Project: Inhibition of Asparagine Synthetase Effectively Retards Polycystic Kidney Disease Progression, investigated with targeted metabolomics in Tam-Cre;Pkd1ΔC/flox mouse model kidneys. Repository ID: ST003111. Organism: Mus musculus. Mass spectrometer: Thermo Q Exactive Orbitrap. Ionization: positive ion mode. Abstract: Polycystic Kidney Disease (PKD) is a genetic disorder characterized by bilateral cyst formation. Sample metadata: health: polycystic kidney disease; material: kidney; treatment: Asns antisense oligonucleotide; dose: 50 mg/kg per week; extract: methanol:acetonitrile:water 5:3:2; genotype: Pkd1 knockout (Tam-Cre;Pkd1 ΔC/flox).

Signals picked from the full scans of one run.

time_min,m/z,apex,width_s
0.63,640.817,2.5e5,1
0.63,176.936,2.4e5,1
0.63,412.846,2.3e5,1
0.63,710.851,2.3e5,1
0.63,122.071,2.2e5,2
0.63,206.886,2.1e5,1
0.63,559.020,2.1e5,2
0.63,480.833,2.0e5,1
0.63,309.125,2.0e5,2
0.63,507.006,1.9e5,1
0.63,946.761,1.9e5,1
0.63,423.045,1.8e5,2
0.63,236.080,1.8e5,1
0.63,627.008,1.7e5,1
0.63,710.969,1.6e5,1
0.63,439.019,1.6e5,2
0.63,179.090,1.5e5,2
0.63,144.048,1.5e5,1
0.63,303.044,1.5e5,1
0.63,778.838,1.4e5,1
0.63,642.982,1.3e5,1
0.63,358.999,1.3e5,2
0.63,133.561,1.0e5,2
0.63,139.048,9.5e4,2
0.63,441.189,9.4e5,2
0.63,151.626,9.4e5,1
0.63,614.811,8.6e5,1
0.63,266.160,4.3e5,1
0.63,247.165,4.2e5,1
0.63,834.747,3.8e5,1
0.63,302.244,3.4e5,1
0.63,276.871,2.5e5,1
0.63,630.785,2.3e5,1
0.63,562.797,2.3e5,1
0.63,494.810,2.3e5,1
0.63,357.250,2.0e5,1
0.63,684.796,1.9e5,1
0.63,426.822,1.6e5,1
0.63,179.128,1.2e5,2
0.63,135.003,1.1e5,2
0.64,135.977,8.3e5,1
0.64,106.086,5.1e5,2
0.64,150.113,4.5e5,1
0.64,122.081,2.8e5,2
0.64,114.066,1.5e6,1
0.64,228.037,1.3e6,1
0.64,191.040,1.1e6,1
0.64,185.990,9.8e5,1
0.64,219.026,3.8e5,1
0.64,179.982,3.7e5,2
0.64,210.134,2.1e5,1
0.65,291.130,1.1e6,1
0.65,353.052,9.7e5,1
0.65,185.032,9.7e5,1
0.65,185.960,9.6e5,1
0.65,98.058,8.9e5,1
0.65,155.043,6.5e5,1
0.65,219.134,6.2e5,2
0.65,225.123,5.8e5,2
0.65,273.119,5.1e5,1
0.65,689.211,5.0e5,1
0.65,389.132,4.5e5,1
0.65,289.023,4.2e5,1
0.65,200.068,4.1e5,2
0.65,114.032,3.4e5,1
0.65,221.018,2.9e5,1
0.65,319.161,2.7e5,4
0.65,224.027,2.7e5,1
0.65,262.140,2.4e5,1
0.65,192.024,2.3e5,1
0.65,241.031,2.0e5,1
0.65,163.978,1.6e6,1
0.65,201.054,1.1e6,1
0.65,398.033,1.0e6,1
0.65,198.085,9.3e5,1
0.65,247.140,9.0e5,1
0.65,325.161,8.5e5,1
0.65,405.107,8.2e5,1
0.65,456.085,8.0e5,1
0.65,306.161,7.7e5,1
0.65,530.122,7.6e5,1
0.65,325.092,7.6e5,1
0.65,205.118,6.7e5,3
0.65,259.140,5.9e5,1
0.65,399.129,5.8e5,1
0.65,310.057,5.5e5,1
0.65,267.041,5.4e5,1
0.65,489.115,4.7e5,1
0.65,115.087,4.1e5,1
0.65,116.034,4.0e5,1
0.65,414.038,3.8e5,1
0.65,150.000,3.6e5,1
0.65,136.048,3.2e5,1
0.65,220.968,2.5e5,1
0.65,198.053,2.4e5,1
0.65,305.134,2.3e5,1
0.65,309.129,2.2e5,1
0.65,276.155,2.1e5,1
0.65,186.956,2.0e5,1
0.65,112.051,1.9e5,1
0.65,272.172,1.8e5,1
0.65,253.130,1.6e5,1
0.65,399.144,1.6e5,4
0.65,289.151,1.5e5,1
0.66,178.071,1.5e6,1
0.66,84.044,1.3e6,1
0.66,110.027,8.0e5,1
0.66,157.061,8.0e5,1
0.66,255.098,7.4e5,1
0.66,284.080,7.1e5,1
0.66,273.075,6.2e5,1
0.66,191.103,5.6e5,1
0.66,221.077,5.4e5,1
0.66,173.056,5.3e5,1
0.66,266.124,5.3e5,1
0.66,88.039,4.8e5,1
0.66,259.107,4.6e5,1
0.66,189.135,4.5e5,1
0.66,252.108,4.1e5,1
0.66,170.042,4.0e5,1
0.66,270.101,3.9e5,1
0.66,490.177,3.8e5,1
0.66,376.051,3.6e5,1
0.66,333.178,3.2e5,1
0.66,248.088,2.8e5,1
0.66,215.049,2.7e5,1
0.66,262.103,2.7e5,1
0.66,273.018,2.4e5,1
0.66,238.092,2.3e5,1
0.66,449.077,2.1e5,1
0.66,323.145,2.0e5,1
0.66,381.079,2.0e5,4
0.66,378.069,1.8e5,1
0.66,127.050,1.7e5,1
0.66,113.071,1.6e5,1
0.66,143.034,1.3e5,2
0.66,255.232,1.3e5,2
0.66,439.142,1.1e5,1
0.66,205.068,1.3e6,1
0.66,242.562,1.2e6,1
0.66,288.075,1.0e6,1
0.66,231.145,1.0e6,1
0.66,527.158,9.4e5,2
0.66,129.066,9.2e5,1
0.66,246.145,7.0e5,1
0.66,187.071,4.6e5,2
0.66,263.074,4.2e5,1
0.66,145.050,4.0e5,2
0.66,389.180,4.0e5,1
0.66,195.003,3.5e5,1
0.66,652.229,3.5e5,1
0.66,315.143,2.7e5,1
0.66,428.176,2.4e5,1
0.66,87.081,2.4e5,1
0.66,254.069,2.0e5,1
0.66,302.135,1.6e5,2
0.66,418.156,1.3e5,1
0.66,223.064,1.1e5,1
0.66,212.043,1.5e6,1
0.66,175.071,9.7e5,1
0.66,116.070,7.9e5,1
0.66,173.021,7.2e5,1
0.66,324.059,5.0e5,1
0.66,133.074,4.8e5,1
0.66,276.119,4.6e5,1
0.66,121.065,3.6e5,3
0.66,101.096,1.3e5,1
0.66,361.222,1.1e5,1
0.67,171.076,1.4e6,1
0.67,198.087,7.8e5,1
0.67,269.124,7.6e5,1
0.67,365.105,7.2e5,2
0.67,290.087,6.7e5,1
0.67,220.082,4.0e5,3
0.67,235.093,3.4e5,2
0.67,141.066,1.6e6,1
0.67,116.107,9.6e5,1
0.67,310.113,8.5e5,2
0.67,117.074,5.3e5,1
0.67,268.085,4.8e5,2
0.67,143.082,4.0e5,1
0.67,332.096,3.4e5,2
0.67,140.071,3.3e5,1
0.67,190.144,2.9e5,1
0.67,292.103,2.8e5,2
0.67,384.150,2.5e5,2
0.67,291.069,1.9e5,1
0.68,175.108,1.4e6,1
0.68,361.171,5.3e5,1
0.68,222.097,4.1e5,2
0.68,283.140,4.0e5,1
0.68,349.067,3.2e5,1
0.68,224.113,2.4e5,1
0.68,129.102,1.7e5,2
0.68,230.096,1.6e6,1
0.68,248.149,1.6e6,1
0.68,134.027,1.6e6,1
0.68,269.088,1.5e6,1
0.68,349.054,1.5e6,1
0.68,190.119,1.5e6,1
0.68,143.118,1.5e6,1
0.68,162.076,1.4e6,2
0.68,174.087,1.4e6,1
0.68,247.129,1.4e6,1
0.68,133.061,1.4e6,1
0.68,184.060,1.3e6,1
0.68,364.065,1.2e6,4
0.68,186.112,1.2e6,2
0.68,305.128,1.1e6,1
0.68,217.155,1.1e6,1
0.68,217.129,1.1e6,1
0.68,219.134,9.8e5,1
0.68,304.150,9.7e5,1
0.68,215.139,9.6e5,2
0.68,298.114,9.4e5,1
0.68,158.154,9.3e5,1
0.68,367.150,9.3e5,1
0.68,311.160,9.2e5,1
0.68,205.082,9.2e5,1
0.68,314.123,8.8e5,1
0.68,281.149,8.8e5,1
0.68,301.150,8.8e5,1
0.68,353.134,8.3e5,1
0.68,217.118,8.3e5,1
0.68,255.134,7.9e5,1
0.68,276.144,7.8e5,1
0.68,285.155,7.7e5,2
0.68,133.032,7.7e5,1
0.68,262.165,7.5e5,1
0.68,245.161,7.5e5,1
0.68,174.149,7.5e5,1
0.68,186.076,7.5e5,1
0.68,245.149,7.0e5,1
0.68,115.050,7.0e5,2
0.68,208.064,6.9e5,1
0.68,233.113,6.8e5,1
0.68,139.050,6.8e5,1
0.68,226.082,6.7e5,1
0.68,187.108,6.7e5,1
0.68,230.125,6.5e5,1
0.68,277.103,6.4e5,1
0.68,209.056,6.4e5,1
0.68,169.061,6.3e5,3
0.68,152.071,6.2e5,1
0.68,290.134,6.1e5,1
0.68,344.134,6.0e5,1
0.68,290.160,6.0e5,1
0.68,298.097,5.9e5,1
0.68,469.105,5.9e5,1
0.68,154.060,5.9e5,2
0.68,285.101,5.8e5,1
0.68,259.165,5.8e5,1
0.68,213.123,5.7e5,2
0.68,313.139,5.6e5,1
0.68,343.161,5.6e5,1
0.68,330.118,5.5e5,1
0.68,178.134,5.4e5,1
0.68,254.102,5.3e5,1
0.68,170.081,5.2e5,1
0.68,233.149,4.9e5,1
0.68,102.091,4.9e5,1
0.68,273.108,4.9e5,1
0.68,365.192,4.9e5,1
0.68,189.087,4.9e5,1
0.68,333.140,4.7e5,1
0.68,191.048,4.7e5,1
0.68,176.128,4.7e5,1
0.68,168.065,4.6e5,1
0.68,220.129,4.5e5,1
0.68,201.087,4.5e5,1
0.68,174.076,4.4e5,1
0.68,278.572,4.3e5,1
0.68,262.038,4.3e5,1
0.68,358.113,4.2e5,1
0.68,234.145,4.2e5,1
0.68,245.186,4.1e5,1
0.68,112.112,4.0e5,1
0.68,257.161,4.0e5,1
0.68,180.102,4.0e5,1
0.68,655.170,4.0e5,1
0.68,188.103,3.9e5,1
0.68,260.160,3.9e5,1
0.68,262.128,3.7e5,1
0.68,174.112,3.7e5,1
0.68,273.144,3.7e5,1
0.68,247.092,3.5e5,1
0.68,173.092,3.4e5,2
0.68,315.130,3.4e5,1
0.68,188.128,3.4e5,2
0.68,238.038,3.3e5,1
0.68,290.123,3.3e5,1
0.68,238.074,3.1e5,1
0.68,155.045,3.1e5,2
0.68,371.604,3.1e5,2
0.68,275.160,3.0e5,1
0.68,228.098,3.0e5,1
0.68,260.197,3.0e5,2
0.68,156.102,3.0e5,1
0.68,246.091,3.0e5,2
0.68,230.990,3.0e5,1
0.68,370.171,2.9e5,1
0.68,234.650,2.9e5,1
0.68,295.165,2.9e5,1
0.68,345.093,2.8e5,1
0.68,200.092,2.7e5,1
0.68,269.149,2.6e5,1
0.68,256.118,2.6e5,1
0.68,318.166,2.5e5,1
0.68,184.097,2.5e5,1
0.68,252.090,2.4e5,2
0.68,206.048,2.4e5,1
0.68,157.097,2.3e5,1
0.68,286.140,2.3e5,2
0.68,263.087,2.3e5,1
0.68,128.071,2.3e5,2
0.68,142.086,2.3e5,1
0.68,385.128,2.3e5,1
0.68,248.113,2.2e5,1
0.68,181.053,2.1e5,1
0.68,224.059,2.1e5,2
0.68,136.062,2.0e5,1
0.68,183.113,2.0e5,1
0.68,224.128,1.9e5,1
0.68,295.129,1.8e5,1
0.68,210.112,1.8e5,1
0.68,155.081,1.7e5,2
0.68,316.212,1.7e5,1
0.68,101.060,1.5e5,2
0.69,130.050,1.6e6,2
0.69,308.082,1.5e6,1
0.69,192.032,1.1e6,1
0.69,169.036,9.1e5,1
0.69,153.041,8.6e5,1
0.69,231.170,7.7e5,1
0.69,261.144,7.6e5,1
0.69,136.076,6.1e5,1
0.69,176.092,5.8e5,1
0.69,148.043,5.2e5,1
0.69,318.191,4.8e5,1
0.69,154.050,4.8e5,1
0.69,188.092,4.6e5,2
0.69,190.107,4.5e5,1
0.69,156.066,4.3e5,1
0.69,222.079,4.1e5,1
0.69,221.092,4.1e5,1
0.69,219.097,4.0e5,2
0.69,162.058,4.0e5,1
0.69,261.058,3.8e5,1
0.69,231.134,3.7e5,1
0.69,114.055,3.6e5,1
0.69,251.139,3.3e5,2
0.69,113.035,3.2e5,1
0.69,188.055,3.2e5,1
0.69,274.092,3.0e5,2
0.69,172.097,2.9e5,2
0.69,212.092,2.9e5,1
0.69,247.042,2.7e5,2
0.69,158.081,2.5e5,3
0.69,195.123,2.5e5,2
0.69,248.095,2.4e5,2
0.69,325.053,2.3e5,1
0.69,127.039,2.1e5,66
0.69,126.055,2.0e5,2
0.69,265.155,1.5e5,3
0.69,217.105,9.5e5,1
0.69,90.055,7.3e5,2
0.69,227.103,4.1e5,1
0.69,264.054,2.8e5,1
0.69,154.990,1.6e5,1
0.70,220.118,1.5e6,3
0.70,172.977,8.0e5,1
0.70,142.026,7.8e5,2
0.70,261.131,7.7e5,2
0.70,99.512,5.4e5,1
0.70,111.020,5.0e5,1
0.70,89.507,4.6e5,2
0.70,182.985,3.9e5,1
0.70,74.096,3.6e5,18
0.70,239.149,3.5e5,3
0.70,90.526,3.3e5,2
0.70,214.051,2.7e5,2
0.70,141.959,2.1e5,1
0.70,149.064,1.9e5,2
0.70,242.100,1.7e5,1
0.70,249.156,5.1e5,1
0.70,119.086,3.2e5,1
0.70,113.964,2.4e5,2
0.70,206.055,2.0e5,2
0.70,305.087,1.6e5,2
0.70,365.105,1.2e5,2
0.70,221.077,9.3e4,1
0.70,244.079,8.6e4,3
0.70,249.072,7.7e4,2
0.70,234.957,7.5e4,3
0.70,251.037,6.6e4,1
0.71,235.165,1.6e5,2
0.71,219.048,1.4e5,2
0.71,164.008,1.0e5,1
0.71,193.930,8.9e4,1
0.71,169.986,8.1e4,2
